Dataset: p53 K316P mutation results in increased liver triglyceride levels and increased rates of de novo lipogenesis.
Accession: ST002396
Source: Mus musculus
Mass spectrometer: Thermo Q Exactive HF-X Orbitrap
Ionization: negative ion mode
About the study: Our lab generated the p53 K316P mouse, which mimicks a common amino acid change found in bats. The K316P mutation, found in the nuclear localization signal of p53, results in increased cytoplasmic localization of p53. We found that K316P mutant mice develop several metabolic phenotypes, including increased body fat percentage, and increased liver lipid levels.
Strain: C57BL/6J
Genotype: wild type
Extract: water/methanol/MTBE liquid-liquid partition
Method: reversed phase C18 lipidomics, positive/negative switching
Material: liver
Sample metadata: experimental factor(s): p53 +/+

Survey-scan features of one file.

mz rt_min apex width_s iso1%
510.2531 1.12 8.0e5 4 -
530.2799 1.12 5.1e5 5 -
218.7450 1.12 4.5e5 10 -
243.0622 1.14 1.3e6 7 -
1030.5802 1.14 1.2e6 4 -
416.1426 1.14 7.3e5 8 -
242.0797 1.14 6.8e5 8 -
570.2279 1.14 6.6e5 5 -
639.2997 1.14 5.6e5 6 -
1067.5308 1.16 8.8e5 6 -
580.2572 1.16 7.1e5 4 -
566.2778 1.16 4.8e5 7 -
283.0687 1.16 4.2e5 8 -
218.7522 1.16 2.9e5 11 -
642.2733 1.18 2.8e5 6 -
500.2854 1.21 4.2e5 10 -
862.5862 1.21 3.7e5 13 -
306.0767 1.21 2.5e5 11 -
200.1288 1.21 2.5e5 11 -
491.0959 1.21 2.3e5 13 -
615.3079 1.23 5.9e5 14 36
401.0640 1.23 4.9e5 15 -
228.1604 1.23 1.6e5 12 -
201.0377 1.26 2.1e5 10 -
242.1762 1.26 1.7e5 64 -
335.1979 1.26 8.9e4 11 -
277.0739 1.28 1.2e6 15 11
484.3282 1.28 1.0e5 12 -
405.2651 1.30 1.4e6 13 31
329.0429 1.30 5.4e5 13 -
862.6345 1.30 2.2e5 8 -
349.2023 1.30 2.1e5 11 -
292.2284 1.30 1.3e5 19 -
310.2392 1.30 1.2e5 16 -
328.2493 1.30 7.6e4 12 -
863.5261 1.33 4.0e5 14 -
276.0775 1.33 3.0e5 12 -
313.0480 1.33 2.2e5 55 -
345.2288 1.33 9.9e4 12 -
501.3229 1.35 6.8e5 16 37
863.5666 1.35 1.4e5 8 -
497.1676 1.35 1.0e5 9 -
542.0891 1.35 9.6e4 9 -
366.1093 1.37 5.7e5 18 -
327.2180 1.37 9.9e4 19 -
329.2337 1.39 2.3e5 18 -
262.0750 1.39 1.9e5 12 -
326.2340 1.39 1.5e5 19 -
863.5083 1.41 2.6e5 9 38
307.0001 1.41 1.2e5 31 -
485.3288 1.41 8.7e4 12 -
418.9947 1.41 6.7e4 11 -
324.2184 1.43 1.6e5 18 -
453.2866 1.43 1.5e5 13 -
342.2289 1.43 1.4e5 25 -
500.3116 1.43 1.0e5 13 -
298.9939 1.43 6.8e4 8 -
366.2420 1.46 1.6e5 12 -
358.2605 1.46 1.2e5 25 -
365.1642 1.46 1.1e5 11 -
311.2231 1.48 2.3e5 30 -
376.2712 1.48 2.2e5 15 -
374.2448 1.48 2.0e5 13 -
486.3448 1.48 1.5e5 21 -
257.0043 1.48 9.4e4 34 -
545.3813 1.48 9.1e4 11 -
1216.8314 1.48 8.4e4 14 -
319.2029 1.50 2.6e5 18 -
356.2447 1.50 1.2e5 21 -
304.9839 1.53 1.1e5 46 -
395.0132 1.53 8.8e4 9 -
413.0039 1.53 7.3e4 12 -
360.9913 1.53 6.5e4 28 -
437.0234 1.53 6.2e4 10 -
218.7491 1.55 2.4e5 22 -
468.3338 1.55 1.5e5 31 -
514.3756 1.55 1.1e5 26 -
314.2423 1.55 9.8e4 10 -
648.0454 1.55 8.0e4 15 -
451.0019 1.55 6.8e4 12 -
331.2494 1.57 2.5e5 16 -
442.3181 1.57 1.6e5 16 -
863.5933 1.57 1.3e5 24 -
862.5304 1.57 1.2e5 27 -
320.2067 1.57 6.7e4 11 -
500.3598 1.59 2.3e5 25 -
475.2684 1.59 1.4e5 20 -
1265.9808 1.59 1.2e5 80 -
423.0077 1.59 9.9e4 36 -
1228.8296 1.59 8.6e4 16 -
349.0103 1.59 6.7e4 12 -
384.9922 1.59 6.7e4 8 -
313.2388 1.61 3.8e5 27 -
1185.8329 1.61 9.8e4 12 -
430.9955 1.61 9.0e4 10 -
358.9952 1.61 8.5e4 16 -
401.0045 1.61 7.7e4 19 -
455.0139 1.61 7.7e4 13 -
456.3337 1.63 2.8e5 22 -
412.2880 1.63 1.2e5 14 -
375.0071 1.63 1.2e5 19 -
864.5168 1.63 1.1e5 15 -
323.0130 1.63 9.2e4 20 -
421.2270 1.63 9.1e4 25 -
537.0181 1.63 9.0e4 15 -
630.0429 1.63 9.0e4 17 -
669.0518 1.63 7.3e4 21 -
232.9843 1.63 7.0e4 9 -
284.9968 1.63 6.5e4 10 -
305.2238 1.65 1.1e5 19 -
338.9882 1.65 8.6e4 8 -
291.0073 1.65 7.6e4 10 -
271.2283 1.65 6.1e4 10 -
431.1845 1.67 2.9e5 16 -
250.9947 1.67 7.8e4 11 -
317.0033 1.67 7.7e4 22 -
398.9879 1.67 7.4e4 10 -
360.2760 1.70 2.7e5 19 -
385.2238 1.70 2.0e5 12 -
310.1779 1.70 1.3e5 22 -
390.2403 1.70 1.2e5 13 -
608.4656 1.70 1.2e5 29 -
332.9980 1.70 1.1e5 25 -
519.3578 1.70 9.5e4 15 -
278.9868 1.70 8.6e4 17 -
416.9982 1.70 8.0e4 26 -
348.9912 1.70 7.6e4 17 -
482.3497 1.72 2.0e5 27 -
421.1559 1.72 1.5e5 14 -
437.0044 1.72 9.2e4 13 -
495.0078 1.72 9.0e4 22 -
240.9896 1.72 9.0e4 12 -
398.2304 1.72 8.5e4 13 -
542.0902 1.72 7.3e4 18 -
374.9887 1.72 6.9e4 21 -
863.5263 1.74 4.1e5 26 -
350.2471 1.74 1.2e5 13 -
336.9913 1.74 8.2e4 31 -
457.3372 1.74 8.1e4 18 -
328.9842 1.74 6.0e4 16 -
354.2042 1.76 1.0e5 27 -
418.9954 1.76 9.8e4 10 -
276.9917 1.76 7.0e4 14 -
622.4813 1.79 1.7e5 30 -
529.3869 1.79 1.4e5 22 -
292.9841 1.79 1.2e5 28 -
308.9978 1.79 9.2e4 5 -
322.9936 1.79 8.2e4 14 -
452.9987 1.79 8.2e4 9 -
351.0072 1.79 7.4e4 26 -
379.0006 1.80 7.9e4 10 -
297.1532 1.83 1.1e6 21 23
483.3127 1.83 2.1e5 12 -
634.4813 1.83 1.3e5 28 -
683.0447 1.83 1.2e5 14 -
382.9947 1.83 8.9e4 15 -
392.9974 1.83 8.0e4 7 -
425.0042 1.85 1.0e5 44 -
1051.0757 1.85 8.6e4 8 -
458.9893 1.85 6.3e4 13 -
660.1692 1.87 1.1e5 11 -
376.9856 1.87 8.4e4 24 -
229.0722 1.87 7.5e4 16 -
636.4965 1.89 1.8e5 26 -
396.9914 1.89 1.1e5 25 -
428.9978 1.89 8.5e4 14 -
385.0103 1.89 7.6e4 18 -
470.3493 1.91 6.4e5 25 33
315.2544 1.91 3.9e5 24 35
280.9851 1.91 9.6e4 5 -
320.9975 1.91 8.8e4 75 -
218.7518 1.93 2.6e5 35 -
485.2795 1.93 1.3e5 34 -
370.9948 1.93 1.0e5 9 -
680.0358 1.93 8.8e4 26 -
397.2269 1.96 3.3e5 40 -
381.2322 1.96 1.9e5 52 -
519.0271 1.96 1.1e5 23 -
414.2836 1.96 1.1e5 17 -
387.0260 1.96 9.9e4 19 -
620.4661 1.96 9.8e4 28 -
483.0085 1.96 9.1e4 18 -
282.9817 1.96 7.6e4 14 -
499.0208 1.96 7.3e4 12 -
445.0108 1.96 7.2e4 12 -
441.2533 1.98 2.1e5 26 -
295.1753 1.98 1.1e5 20 -
204.9890 1.98 8.5e4 28 -
313.1748 1.98 8.2e4 10 -
484.3651 2.00 1.2e6 26 27
279.1638 2.00 3.7e5 26 18
337.2059 2.00 3.3e5 26 -
291.0070 2.00 9.4e4 17 -
257.0045 2.00 9.0e4 5 -
487.0015 2.00 8.5e4 11 -
360.9914 2.00 7.5e4 6 -
391.2863 2.02 1.8e5 16 -
586.3161 2.02 1.4e5 11 -
298.9936 2.02 1.1e5 30 -
216.9892 2.02 1.1e5 45 -
411.0068 2.02 8.0e4 57 -
329.0039 2.02 7.0e4 14 -
862.5862 2.04 3.0e5 26 -
294.1831 2.04 2.9e5 22 -
1185.8349 2.04 1.3e5 23 -
295.2280 2.04 1.2e5 35 -
455.0142 2.04 1.2e5 34 -
323.1901 2.04 1.2e5 21 -
413.0038 2.04 9.3e4 26 -
471.0075 2.04 8.9e4 9 -
454.9949 2.04 7.7e4 10 -
312.2549 2.06 1.3e5 24 -
264.9909 2.06 1.2e5 10 -
248.9960 2.06 8.8e4 52 -
321.2108 2.08 2.8e5 40 -
496.3655 2.08 1.0e5 22 -
584.2813 2.08 1.0e5 13 -
250.9363 2.08 9.7e4 18 -
459.0272 2.08 7.8e4 21 -
555.2739 2.10 1.8e5 22 -
331.0219 2.10 1.4e5 82 -
473.2834 2.10 1.4e5 20 -
269.2128 2.10 1.1e5 13 -
430.9951 2.10 1.0e5 27 -
422.2516 2.10 1.0e5 12 -
365.1643 2.10 8.8e4 21 -
619.2903 2.12 1.0e6 10 37
395.2323 2.12 1.8e5 19 -
405.2611 2.12 1.7e5 21 -
493.3656 2.12 1.5e5 28 -
861.6074 2.12 1.2e5 15 -
365.0043 2.12 1.1e5 17 -
469.0295 2.12 1.0e5 32 -
431.0133 2.12 1.0e5 20 -
322.9934 2.12 9.9e4 41 -
365.2374 2.12 9.5e4 8 -
500.9982 2.12 9.3e4 10 -
465.0177 2.12 9.1e4 18 -
319.0003 2.12 9.0e4 6 -
469.2840 2.12 8.9e4 14 -
267.1527 2.12 8.4e4 15 -
310.9940 2.12 6.2e4 17 -
309.1745 2.14 8.5e5 18 13
596.3353 2.14 8.5e5 19 36
498.3810 2.14 3.0e5 15 -
863.6052 2.14 1.6e5 15 -
421.2272 2.14 1.5e5 21 -
355.0203 2.14 1.2e5 13 -
332.9981 2.14 1.1e5 28 -
461.0239 2.14 8.3e4 20 -
204.9891 2.14 8.1e4 5 -
383.0138 2.14 6.9e4 13 -
432.2221 2.17 4.5e5 9 29
562.3162 2.17 3.6e5 18 -
425.2585 2.17 1.4e5 26 -
457.1016 2.17 1.1e5 14 -
1075.0735 2.17 1.0e5 10 -
323.0136 2.17 8.0e4 10 -
595.2898 2.19 1.3e5 5 -
314.9877 2.19 1.1e5 11 -
544.2691 2.19 1.1e5 8 -
1216.8293 2.19 1.1e5 24 -
683.0451 2.19 1.0e5 13 -
502.2947 2.21 3.3e5 18 -
471.3335 2.21 1.2e5 27 -
505.0112 2.21 1.0e5 13 -
367.0007 2.21 7.5e4 8 -
653.3029 2.24 2.8e5 20 54
250.9945 2.24 9.7e4 13 -
380.9969 2.24 9.6e4 11 -
492.9916 2.24 9.1e4 29 -
437.0037 2.24 8.7e4 9 -
540.0895 2.24 7.5e4 12 -
312.9924 2.24 7.5e4 9 -
254.9865 2.26 1.4e5 107 -
327.0063 2.26 1.0e5 34 -
247.0001 2.26 1.0e5 16 -
555.0081 2.26 9.9e4 11 -
218.7586 2.28 1.6e5 16 -
341.0039 2.28 1.3e5 90 -
356.9981 2.28 1.2e5 30 -
501.0176 2.28 8.5e4 7 -
370.9948 2.28 7.9e4 12 -
471.0078 2.28 7.6e4 11 -
327.2333 2.32 3.1e5 18 -
845.0743 2.32 1.5e5 53 -
347.0132 2.32 1.2e5 29 -
350.9889 2.32 1.1e5 28 -
379.0011 2.32 1.1e5 36 -
415.0013 2.32 1.1e5 22 -
338.9878 2.32 9.4e4 14 -
437.0236 2.32 8.6e4 11 -
468.9914 2.32 7.9e4 16 -
395.0129 2.32 6.7e4 11 -
485.3493 2.35 1.7e5 30 -
423.0077 2.35 1.4e5 27 -
451.0014 2.35 1.2e5 28 -
336.9915 2.35 1.1e5 20 -
354.2044 2.35 9.0e4 10 -
248.9958 2.35 7.6e4 11 -
244.9841 2.35 7.6e4 11 -
360.9908 2.35 7.4e4 16 -
242.9864 2.37 1.5e5 35 -
512.3968 2.37 1.3e5 12 -
300.9917 2.37 1.1e5 16 -
348.9912 2.37 1.1e5 28 -
457.0101 2.37 9.2e4 16 -
327.1805 2.39 1.5e5 14 -
473.0044 2.39 1.3e5 63 -
264.9908 2.39 1.3e5 23 -
382.9955 2.39 8.9e4 11 -
1107.6638 2.42 1.2e5 10 -
358.9946 2.42 1.2e5 63 -
373.0106 2.42 1.2e5 80 -
298.9937 2.42 9.5e4 28 -
355.0000 2.42 8.3e4 17 -
302.2186 2.44 2.3e5 7 -
864.5395 2.44 1.5e5 17 -
656.3192 2.44 1.2e5 18 -
680.0356 2.44 8.5e4 19 -
303.2332 2.46 7.0e5 15 26
297.2438 2.46 4.0e5 30 26
218.7568 2.46 2.8e5 24 -
1135.7556 2.46 1.7e5 177 -
511.3760 2.46 1.6e5 24 -
539.3196 2.46 1.5e5 21 -
314.9870 2.46 1.2e5 20 -
411.0068 2.46 8.1e4 23 -
630.0439 2.51 1.0e5 8 -
406.9951 2.51 1.0e5 37 -
430.9946 2.51 9.7e4 17 -
538.3158 2.53 4.8e5 20 -
478.2945 2.53 4.2e5 21 -
295.2280 2.53 1.9e5 21 -
440.9993 2.53 1.2e5 89 -
1228.8277 2.53 1.1e5 13 -
459.0266 2.53 1.1e5 13 -
502.2850 2.53 8.7e4 12 -
405.0167 2.55 1.1e5 75 -
282.9815 2.55 7.1e4 9 -
279.2332 2.58 1.1e6 17 17
863.5276 2.58 4.1e5 6 -
632.3193 2.58 2.2e5 17 -
554.3259 2.58 1.1e5 14 -
653.5128 2.58 9.8e4 14 -
554.3029 2.58 9.1e4 8 -
260.0208 2.58 9.0e4 24 -
461.0046 2.58 8.9e4 9 -
351.0069 2.58 8.6e4 13 -
323.0142 2.58 5.9e4 9 -
568.2666 2.60 1.3e5 11 -
380.9974 2.60 1.1e5 25 -
236.9957 2.60 9.2e4 21 -
346.9942 2.60 7.8e4 9 -
324.9908 2.62 1.2e5 17 -
348.9909 2.62 9.5e4 25 -
445.0115 2.62 7.3e4 13 -
434.2376 2.64 2.1e5 12 -
454.9952 2.64 7.5e4 19 -
450.2632 2.66 1.9e5 16 -
376.9856 2.66 7.9e4 12 -
403.0007 2.66 6.8e4 8 -
379.0009 2.68 1.1e5 17 -
300.9915 2.68 1.1e5 22 -
316.9839 2.68 9.7e4 29 -
862.6304 2.71 2.8e5 15 -
843.0661 2.71 1.1e5 9 -
350.9886 2.71 8.5e4 26 -
304.9839 2.71 7.3e4 13 -
476.2786 2.73 8.1e5 15 31
466.2941 2.73 1.4e5 13 -
526.2949 2.73 9.2e4 5 -
498.0429 2.75 8.7e4 13 -
413.0038 2.77 8.1e4 10 -
250.9947 2.77 8.1e4 28 -
526.3157 2.79 1.3e5 12 -
218.7501 2.79 1.2e5 14 -
382.9950 2.79 7.4e4 21 -
339.2002 2.81 9.8e5 41 25
327.0060 2.81 9.6e4 14 -
495.0077 2.81 5.9e4 10 -
235.9259 2.83 1.4e5 22 -
219.8451 2.83 1.2e5 13 -
206.9724 2.83 9.9e4 17 -
435.0072 2.83 8.6e4 22 -
485.2794 2.83 7.5e4 21 -
279.1636 2.83 6.8e4 9 -
590.3472 2.86 7.8e5 18 39
530.3263 2.86 4.6e5 19 30
1665.9548 2.86 1.7e5 119 -
481.0102 2.86 1.1e5 10 -
305.2488 2.86 9.5e4 9 -
1185.8341 2.88 1.1e5 27 -
861.6153 2.88 1.0e5 19 -
571.2893 2.88 8.9e4 8 -
347.0125 2.88 8.4e4 10 -
411.0063 2.88 8.2e4 13 -
492.9916 2.88 7.2e4 24 -
483.2740 2.88 5.5e4 15 -
218.7526 2.90 1.7e5 8 -
